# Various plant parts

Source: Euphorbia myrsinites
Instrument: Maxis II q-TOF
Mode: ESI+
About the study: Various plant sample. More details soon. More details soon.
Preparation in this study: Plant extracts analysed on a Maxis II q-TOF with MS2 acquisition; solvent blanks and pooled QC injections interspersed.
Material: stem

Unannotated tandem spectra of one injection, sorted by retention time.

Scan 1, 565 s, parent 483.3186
strong (>30%): 315.197 297.186 151.113
medium (5-30%): 316.199 298.189 279.176 269.191 257.154 255.140 253.160 251.181 241.125 239.144 237.129 227.145 219.139 213.129 211.114 209.133 201.128 199.112 177.093 173.097 161.097 159.081 137.097 133.103 95.049

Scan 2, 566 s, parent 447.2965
strong (>30%): 447.290 279.176 151.113
medium (5-30%): 298.195 297.186 280.177 261.166 251.179 237.130 227.110 225.130 223.113 211.114 199.113 185.097 152.115 150.101 149.096 133.102 121.101 109.102 107.050 95.049
weak (<5%): 281.190 252.184 171.086 107.083 105.071

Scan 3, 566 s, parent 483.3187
strong (>30%): 315.196 297.186 151.113
medium (5-30%): 316.200 298.190 279.176 269.191 255.139 253.160 251.180 241.160 241.124 239.144 237.127 227.143 225.129 213.129 211.113 209.133 201.129 199.113 177.092 173.097 161.098 159.082 137.097 133.101 95.049

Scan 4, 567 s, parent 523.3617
strong (>30%): 521.270 297.186
medium (5-30%): 521.363 470.402 403.285 394.215 367.101 343.086 341.198 320.155 313.184 311.158 279.175 278.180 272.133 251.225 251.174 251.147 227.103 225.163 215.144 213.133 199.112 186.934 180.104 141.058 137.094 109.062

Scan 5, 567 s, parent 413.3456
strong (>30%): 266.177 228.125 210.115
medium (5-30%): 397.314 396.311 322.238 284.186 267.180 264.163 229.127 211.119 208.096 182.119 136.111
weak (<5%): 285.187 200.129 168.105 155.107

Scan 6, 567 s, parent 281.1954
strong (>30%): 263.180 225.165 223.149 211.151 209.133 207.117 197.135 197.098 183.119 157.105 155.088
medium (5-30%): 251.177 239.145 226.165 226.144 225.125 221.144 221.125 212.123 210.138 199.114 181.104 169.102 167.089 158.105 156.093 143.085 110.106

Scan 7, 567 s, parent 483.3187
strong (>30%): 315.197 297.186
medium (5-30%): 316.200 298.189 279.176 269.191 255.138 253.160 251.181 241.123 239.144 237.129 227.144 225.128 219.140 213.129 211.113 209.134 201.128 199.114 195.119 177.092 173.097 161.096 159.082 151.113 137.097 95.049

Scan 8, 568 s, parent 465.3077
strong (>30%): 297.186 269.191 151.113
medium (5-30%): 447.286 369.244 298.191 281.191 279.177 270.193 255.138 253.159 251.184 241.161 239.144 213.130 211.113 199.114 185.098 152.116 149.097 133.102 107.049 95.049
weak (<5%): 253.199 229.122 225.131 173.097 159.080

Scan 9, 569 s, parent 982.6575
strong (>30%): 483.311 315.197 297.187
medium (5-30%): 484.312 316.199 298.190 279.175 269.192 151.113
weak (<5%): 505.290 465.301 287.202 270.196 255.139 251.180 229.123 159.081

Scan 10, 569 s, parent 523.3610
strong (>30%): 521.269 297.186
medium (5-30%): 508.373 465.470 423.259 381.174 369.272 341.185 340.194 334.237 322.159 298.182 279.168 278.178 270.159 269.191 261.174 239.136 237.137 231.123 223.148 204.150 191.148 186.154 172.091 149.093 137.092 133.085

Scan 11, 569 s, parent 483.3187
strong (>30%): 315.197 297.187 151.112
medium (5-30%): 316.199 298.190 279.176 269.192 257.154 255.139 253.161 251.181 241.123 239.144 237.128 227.143 225.130 219.139 213.130 211.114 209.134 201.129 177.092 173.097 161.098 159.082 137.097 133.102 95.049

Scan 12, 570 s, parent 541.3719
strong (>30%): 279.176
medium (5-30%): 525.324 297.187 280.178 269.191 251.182 237.129 197.098 195.119 151.112
weak (<5%): 298.191 238.131 237.164 223.112 209.133
